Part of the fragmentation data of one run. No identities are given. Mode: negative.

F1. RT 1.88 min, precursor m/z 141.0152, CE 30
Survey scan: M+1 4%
strong (>30%): 81.3709 85.3516 88.1737 95.2836 141.0185

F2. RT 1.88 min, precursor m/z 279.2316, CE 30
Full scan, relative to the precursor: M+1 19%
strong (>30%): 279.2315
weak (<5%): 261.2214

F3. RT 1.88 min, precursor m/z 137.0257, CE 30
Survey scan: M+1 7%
strong (>30%): 94.9790
medium (5-30%): 74.2480 76.9685 111.3648

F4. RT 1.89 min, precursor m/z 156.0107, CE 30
strong (>30%): 92.0489 156.0108
weak (<5%): 78.9717 79.9794

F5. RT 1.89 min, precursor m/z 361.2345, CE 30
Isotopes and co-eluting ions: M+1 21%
strong (>30%): 279.2316
medium (5-30%): 361.2346
weak (<5%): 198.0575 198.0789

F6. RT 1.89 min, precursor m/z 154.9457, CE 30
strong (>30%): 154.9457
weak (<5%): 72.9913

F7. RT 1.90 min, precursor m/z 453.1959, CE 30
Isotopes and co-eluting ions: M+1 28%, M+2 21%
strong (>30%): 154.9456 172.9563
medium (5-30%): 279.2302
weak (<5%): 85.0300 185.0148 215.9068 405.9476 424.3346

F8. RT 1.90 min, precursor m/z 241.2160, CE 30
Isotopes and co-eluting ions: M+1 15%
strong (>30%): 241.2160
weak (<5%): 240.8694 241.2760

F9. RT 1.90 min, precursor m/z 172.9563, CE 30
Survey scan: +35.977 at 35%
strong (>30%): 154.9456
medium (5-30%): 172.9562
weak (<5%): 76.9682 154.9154

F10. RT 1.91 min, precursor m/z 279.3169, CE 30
strong (>30%): 261.2213

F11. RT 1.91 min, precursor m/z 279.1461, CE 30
strong (>30%): 261.2220

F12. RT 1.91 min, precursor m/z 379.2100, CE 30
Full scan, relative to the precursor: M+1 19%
strong (>30%): 98.9702 279.2316
medium (5-30%): 280.2343 281.2383
weak (<5%): 78.9642 96.9746 279.2038

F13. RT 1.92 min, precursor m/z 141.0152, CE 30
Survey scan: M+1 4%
strong (>30%): 72.3287 87.0742 101.1578 126.9460 129.3677 133.7226

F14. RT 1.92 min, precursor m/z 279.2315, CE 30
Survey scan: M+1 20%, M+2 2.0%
strong (>30%): 279.2316
weak (<5%): 279.1563

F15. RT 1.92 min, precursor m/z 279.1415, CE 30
strong (>30%): 279.2316
weak (<5%): 279.1589 279.3228

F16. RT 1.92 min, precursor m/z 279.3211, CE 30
strong (>30%): 279.2315
weak (<5%): 279.1751 279.2891 279.3065

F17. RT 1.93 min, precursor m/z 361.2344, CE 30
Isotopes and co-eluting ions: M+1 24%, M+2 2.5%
strong (>30%): 279.2315
medium (5-30%): 361.2343
weak (<5%): 198.0753 279.3053

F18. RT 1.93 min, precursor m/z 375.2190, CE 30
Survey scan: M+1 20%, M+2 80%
strong (>30%): 279.2316
weak (<5%): 199.5137

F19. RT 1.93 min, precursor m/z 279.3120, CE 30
strong (>30%): 198.0315

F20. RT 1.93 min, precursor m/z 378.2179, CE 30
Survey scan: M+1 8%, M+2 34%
strong (>30%): 279.2316 280.2350
weak (<5%): 70.0572 280.1987 280.2084

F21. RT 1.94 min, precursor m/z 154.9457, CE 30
strong (>30%): 154.9457
weak (<5%): 89.3516 98.9314 128.7967 144.3092

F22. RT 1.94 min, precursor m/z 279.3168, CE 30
strong (>30%): 279.2316
weak (<5%): 279.3054

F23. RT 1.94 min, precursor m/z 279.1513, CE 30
strong (>30%): 279.2316
weak (<5%): 279.1397 279.3038

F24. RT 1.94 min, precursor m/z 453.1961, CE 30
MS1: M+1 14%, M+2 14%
strong (>30%): 154.9456 172.9563
medium (5-30%): 279.2318
weak (<5%): 113.0707 147.1393

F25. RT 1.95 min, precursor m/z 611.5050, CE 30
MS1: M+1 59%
strong (>30%): 279.2317
weak (<5%): 203.0929

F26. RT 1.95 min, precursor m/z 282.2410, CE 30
strong (>30%): 282.2412
weak (<5%): 70.5717 98.7966 123.3558 201.2461

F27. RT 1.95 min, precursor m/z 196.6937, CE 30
strong (>30%): 72.6587 84.4953 85.0400 109.9828 121.3550 142.9565

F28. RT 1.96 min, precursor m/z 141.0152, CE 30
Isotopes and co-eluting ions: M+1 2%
strong (>30%): 77.1167 84.0534 141.0190

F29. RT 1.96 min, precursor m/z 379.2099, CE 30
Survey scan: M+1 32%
strong (>30%): 98.9702 279.2316
medium (5-30%): 281.2390
weak (<5%): 78.9644 196.9432 201.2587 280.2357 287.8575

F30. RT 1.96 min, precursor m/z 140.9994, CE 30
strong (>30%): 91.1165 96.8367 101.0628 101.7812

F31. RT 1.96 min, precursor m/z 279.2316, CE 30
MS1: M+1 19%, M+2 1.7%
strong (>30%): 279.2316
weak (<5%): 201.2573

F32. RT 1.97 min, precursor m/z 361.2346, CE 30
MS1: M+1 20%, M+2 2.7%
strong (>30%): 279.2317
medium (5-30%): 361.2345
weak (<5%): 198.0666

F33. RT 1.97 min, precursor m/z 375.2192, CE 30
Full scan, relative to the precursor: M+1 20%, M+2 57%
strong (>30%): 279.2316
medium (5-30%): 274.8791 314.8715
weak (<5%): 279.2838 292.8927

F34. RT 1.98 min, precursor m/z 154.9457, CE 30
strong (>30%): 154.9457
weak (<5%): 72.9914 139.0503

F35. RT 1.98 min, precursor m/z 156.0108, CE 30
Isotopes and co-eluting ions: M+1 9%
strong (>30%): 92.0489 156.0108
weak (<5%): 78.9718 79.9796 134.1184

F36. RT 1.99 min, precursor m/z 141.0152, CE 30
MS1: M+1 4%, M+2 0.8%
strong (>30%): 88.5174 141.0184

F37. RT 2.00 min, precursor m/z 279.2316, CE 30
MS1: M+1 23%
strong (>30%): 279.2316

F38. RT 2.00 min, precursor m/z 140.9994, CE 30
strong (>30%): 100.1861 106.0649

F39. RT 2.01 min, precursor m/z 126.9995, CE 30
strong (>30%): 70.2684 88.9963

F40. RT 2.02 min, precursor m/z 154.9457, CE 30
strong (>30%): 154.9456

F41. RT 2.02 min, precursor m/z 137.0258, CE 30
strong (>30%): 94.9789
medium (5-30%): 72.2298 76.9684 79.8713 96.2893 111.4020 115.2053 121.4241

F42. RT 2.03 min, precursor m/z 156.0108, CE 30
strong (>30%): 92.0489 156.0107
weak (<5%): 76.8987 78.9718 79.9792 150.1950

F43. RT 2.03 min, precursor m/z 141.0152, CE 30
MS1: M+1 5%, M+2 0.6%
strong (>30%): 110.9873 121.4433

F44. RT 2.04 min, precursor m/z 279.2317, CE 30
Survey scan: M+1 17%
strong (>30%): 279.2316
weak (<5%): 279.1592

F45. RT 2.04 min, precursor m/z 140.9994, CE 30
strong (>30%): 76.4505 76.7113 103.4397 123.3080

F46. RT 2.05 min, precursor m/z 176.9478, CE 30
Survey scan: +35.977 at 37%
strong (>30%): 156.9414
medium (5-30%): 94.9789 158.9381 176.9475
weak (<5%): 76.9684 95.1084

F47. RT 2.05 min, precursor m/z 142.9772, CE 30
strong (>30%): 132.6947

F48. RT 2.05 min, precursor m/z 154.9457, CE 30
strong (>30%): 154.9456
weak (<5%): 72.9916

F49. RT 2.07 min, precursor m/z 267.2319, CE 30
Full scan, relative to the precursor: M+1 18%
strong (>30%): 267.2318
weak (<5%): 267.1432 267.3017

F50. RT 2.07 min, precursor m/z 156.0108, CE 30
strong (>30%): 92.0489 156.0108
weak (<5%): 78.9715 79.9794

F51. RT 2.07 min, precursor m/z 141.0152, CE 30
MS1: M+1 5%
strong (>30%): 78.6045 105.8928 107.1895 125.7011

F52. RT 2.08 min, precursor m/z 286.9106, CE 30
strong (>30%): 232.9234
medium (5-30%): 214.9126
weak (<5%): 201.2550 204.9701

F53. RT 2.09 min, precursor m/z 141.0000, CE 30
strong (>30%): 75.3670 76.8158 95.6221 131.9053

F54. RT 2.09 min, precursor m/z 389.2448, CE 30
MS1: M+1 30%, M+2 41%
strong (>30%): 72.0600 201.7544 254.4550 299.8967 363.4702

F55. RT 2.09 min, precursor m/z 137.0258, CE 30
strong (>30%): 76.9684 94.9790
medium (5-30%): 112.3006

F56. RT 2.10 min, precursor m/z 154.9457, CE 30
strong (>30%): 154.9457
weak (<5%): 72.9914

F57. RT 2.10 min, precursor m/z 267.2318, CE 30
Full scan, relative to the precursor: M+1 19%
strong (>30%): 267.2318
weak (<5%): 267.1448 267.3005

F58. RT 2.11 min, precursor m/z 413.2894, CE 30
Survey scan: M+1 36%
strong (>30%): 288.8807 330.8926
medium (5-30%): 106.0520 203.9156 328.1272 352.8754

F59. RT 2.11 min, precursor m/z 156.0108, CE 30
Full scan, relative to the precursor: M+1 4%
strong (>30%): 92.0489 156.0108
weak (<5%): 78.9718 79.9796

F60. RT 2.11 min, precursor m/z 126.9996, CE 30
strong (>30%): 86.4823

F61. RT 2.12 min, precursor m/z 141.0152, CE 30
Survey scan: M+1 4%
strong (>30%): 72.0338 73.4883 78.1860 119.0650

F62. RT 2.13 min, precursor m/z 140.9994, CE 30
strong (>30%): 74.5808 86.1352 108.2915 118.8534

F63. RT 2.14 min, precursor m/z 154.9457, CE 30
strong (>30%): 154.9457
weak (<5%): 72.9914

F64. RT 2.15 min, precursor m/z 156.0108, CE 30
strong (>30%): 92.0489 156.0108
weak (<5%): 78.9717 79.9796

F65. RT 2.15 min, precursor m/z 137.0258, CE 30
strong (>30%): 94.9790
medium (5-30%): 76.9682

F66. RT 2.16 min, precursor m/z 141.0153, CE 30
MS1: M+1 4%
strong (>30%): 82.6241 107.0464 129.4849 132.3664

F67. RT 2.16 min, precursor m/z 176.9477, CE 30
strong (>30%): 156.9414
medium (5-30%): 94.9789 158.9373 176.9475
weak (<5%): 76.9684

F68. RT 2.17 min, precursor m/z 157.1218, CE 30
strong (>30%): 113.9244 157.1217
medium (5-30%): 93.0522 96.9747 98.9374
weak (<5%): 103.8494

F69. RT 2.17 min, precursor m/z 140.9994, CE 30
strong (>30%): 72.8545 87.4557 101.3995 108.5362

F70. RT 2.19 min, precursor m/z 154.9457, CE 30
strong (>30%): 154.9457
weak (<5%): 72.9914

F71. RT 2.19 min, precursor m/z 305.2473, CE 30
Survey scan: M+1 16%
strong (>30%): 305.2472
weak (<5%): 141.0155

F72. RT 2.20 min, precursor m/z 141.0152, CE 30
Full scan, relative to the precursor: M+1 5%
strong (>30%): 93.8490 138.6882 138.7593 141.0191

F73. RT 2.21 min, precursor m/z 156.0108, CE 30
strong (>30%): 92.0489 156.0108
weak (<5%): 78.9716 79.9794 137.0254

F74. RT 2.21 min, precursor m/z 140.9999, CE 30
strong (>30%): 74.7663 75.7982 79.3377 81.6419 82.9871 85.5943 112.2315 116.3990

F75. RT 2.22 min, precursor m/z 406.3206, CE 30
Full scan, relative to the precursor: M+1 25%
strong (>30%): 74.4041 162.1355 174.7487 203.0996 377.1637

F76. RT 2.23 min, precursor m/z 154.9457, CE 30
strong (>30%): 154.9457
weak (<5%): 72.9912

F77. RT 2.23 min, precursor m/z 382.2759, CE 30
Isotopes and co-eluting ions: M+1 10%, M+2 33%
strong (>30%): 79.2954 158.0647 176.5813 198.5739 198.5921 304.2103

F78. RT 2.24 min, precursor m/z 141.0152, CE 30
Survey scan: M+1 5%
strong (>30%): 84.3390 105.4824 130.9078 141.0191

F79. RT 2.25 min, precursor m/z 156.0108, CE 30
strong (>30%): 92.0489 156.0108
weak (<5%): 78.9718 79.9795 125.0289 138.1100

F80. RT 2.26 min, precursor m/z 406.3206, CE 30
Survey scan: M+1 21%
strong (>30%): 70.0637 157.8111 177.8267 201.2543

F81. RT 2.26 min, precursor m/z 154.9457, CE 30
strong (>30%): 154.9457
weak (<5%): 72.9912 138.1324

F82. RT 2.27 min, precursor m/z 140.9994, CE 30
strong (>30%): 71.2342

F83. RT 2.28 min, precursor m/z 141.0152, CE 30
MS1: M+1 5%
strong (>30%): 84.3779 95.6060

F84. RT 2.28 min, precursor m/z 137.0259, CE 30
strong (>30%): 94.9790
medium (5-30%): 76.9684 90.4254 93.1881 109.8897 126.2250

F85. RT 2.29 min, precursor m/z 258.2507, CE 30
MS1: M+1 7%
strong (>30%): 258.2506
weak (<5%): 258.3194

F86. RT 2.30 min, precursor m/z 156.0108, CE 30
strong (>30%): 92.0489 156.0109
weak (<5%): 78.9721 79.9799

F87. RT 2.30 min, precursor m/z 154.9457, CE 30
strong (>30%): 154.9457
weak (<5%): 72.9914

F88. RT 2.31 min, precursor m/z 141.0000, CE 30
strong (>30%): 95.7287 100.7124 128.2772

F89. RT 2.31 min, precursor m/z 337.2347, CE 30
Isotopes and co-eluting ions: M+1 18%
strong (>30%): 255.2318
medium (5-30%): 254.9060 337.2346
weak (<5%): 255.2569 318.8886

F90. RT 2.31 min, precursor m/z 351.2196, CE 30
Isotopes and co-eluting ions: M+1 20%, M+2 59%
strong (>30%): 255.2317

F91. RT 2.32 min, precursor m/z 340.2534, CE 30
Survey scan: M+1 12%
strong (>30%): 258.2507
medium (5-30%): 340.2542
weak (<5%): 200.0317 256.2347 258.2753 321.1077

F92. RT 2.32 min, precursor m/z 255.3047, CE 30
strong (>30%): 255.2317
weak (<5%): 255.1490 255.2819 255.2957

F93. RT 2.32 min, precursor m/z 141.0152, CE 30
strong (>30%): 81.8555

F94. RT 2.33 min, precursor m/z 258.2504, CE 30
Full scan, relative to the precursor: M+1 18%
strong (>30%): 258.2506
weak (<5%): 258.1680 258.3154

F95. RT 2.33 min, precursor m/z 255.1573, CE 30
strong (>30%): 255.2317
weak (<5%): 255.1483 255.2953

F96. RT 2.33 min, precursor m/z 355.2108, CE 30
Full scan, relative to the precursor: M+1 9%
strong (>30%): 98.9703 255.2318
medium (5-30%): 256.2347 257.2381 259.2542
weak (<5%): 78.9641 96.9747 203.0846 211.8282 258.2509

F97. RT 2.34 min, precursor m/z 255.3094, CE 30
strong (>30%): 255.2317
weak (<5%): 255.1507 255.2951

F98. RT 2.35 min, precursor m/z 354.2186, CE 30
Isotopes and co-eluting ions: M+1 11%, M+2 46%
strong (>30%): 255.2318 256.2351 258.2508
weak (<5%): 96.9745 178.9650

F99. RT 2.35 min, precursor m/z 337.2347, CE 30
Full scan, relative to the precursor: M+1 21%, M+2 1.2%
strong (>30%): 255.2317
medium (5-30%): 337.2345
weak (<5%): 197.6198 255.1672

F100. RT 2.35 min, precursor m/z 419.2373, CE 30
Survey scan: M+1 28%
strong (>30%): 255.2318 337.2343
medium (5-30%): 141.0152 200.0311
weak (<5%): 102.1106 141.0507 189.9397 203.0407 337.2789 358.8865

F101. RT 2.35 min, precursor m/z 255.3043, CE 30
strong (>30%): 200.0290

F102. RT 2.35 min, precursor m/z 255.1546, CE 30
strong (>30%): 255.2317
weak (<5%): 255.1685 255.1831 255.3131

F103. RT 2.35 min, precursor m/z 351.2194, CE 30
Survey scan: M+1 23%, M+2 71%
strong (>30%): 255.2318

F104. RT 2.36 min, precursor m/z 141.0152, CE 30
strong (>30%): 118.8114 141.0183

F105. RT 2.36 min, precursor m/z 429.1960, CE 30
strong (>30%): 154.9456 172.9563
medium (5-30%): 255.2320
weak (<5%): 256.0673

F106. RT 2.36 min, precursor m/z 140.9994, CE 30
strong (>30%): 70.9410 97.0811 109.0068 122.0355

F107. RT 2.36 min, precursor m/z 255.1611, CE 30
strong (>30%): 255.2318
weak (<5%): 255.1679 255.3137

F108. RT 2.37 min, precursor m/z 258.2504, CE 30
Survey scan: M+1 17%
strong (>30%): 258.2506
weak (<5%): 258.1861

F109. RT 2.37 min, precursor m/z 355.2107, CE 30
strong (>30%): 98.9703 255.2317
medium (5-30%): 257.2383
weak (<5%): 78.9643 80.9916 255.2623 256.2350 259.2560 266.0508

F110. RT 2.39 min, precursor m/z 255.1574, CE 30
strong (>30%): 255.2317
weak (<5%): 255.2976

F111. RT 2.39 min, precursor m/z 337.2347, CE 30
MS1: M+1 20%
strong (>30%): 255.2318
medium (5-30%): 254.9056 337.2350
weak (<5%): 172.9552 318.8857

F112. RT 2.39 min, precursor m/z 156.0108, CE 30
strong (>30%): 92.0489 156.0108
weak (<5%): 78.9718 79.9792

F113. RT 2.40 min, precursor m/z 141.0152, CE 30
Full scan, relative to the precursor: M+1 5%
strong (>30%): 91.2876 141.0177

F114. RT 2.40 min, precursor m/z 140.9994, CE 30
strong (>30%): 114.5374 127.6733

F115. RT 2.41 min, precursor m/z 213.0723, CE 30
strong (>30%): 147.0994 149.1150
medium (5-30%): 92.0489 93.0523 136.0422 137.0457 140.9999 142.0031 156.0108 157.0148

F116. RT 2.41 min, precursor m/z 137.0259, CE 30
strong (>30%): 94.9791
medium (5-30%): 76.0640 76.9683

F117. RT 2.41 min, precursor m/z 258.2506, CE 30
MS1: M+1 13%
strong (>30%): 258.2506
weak (<5%): 93.0036 98.8529 99.1159 237.8915

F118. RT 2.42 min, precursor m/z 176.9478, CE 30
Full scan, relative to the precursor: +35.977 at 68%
strong (>30%): 156.9414
medium (5-30%): 94.9791 158.9365 176.9477
weak (<5%): 76.9682 91.0352

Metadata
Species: Homo sapiens
MS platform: Thermo Q Exactive Plus Orbitrap
Preparation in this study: 20 uL jejunum supernatant, biphasic liquid-liquid extraction; HILIC and CSH LC-MS/MS in positive and negative modes on Q Exactive Plus; MS-DIAL processing.
Material: jejunum lumen supernatant
Time: time point 13
Method: CSH, negative mode
Sample: factor: Time point 13
Project: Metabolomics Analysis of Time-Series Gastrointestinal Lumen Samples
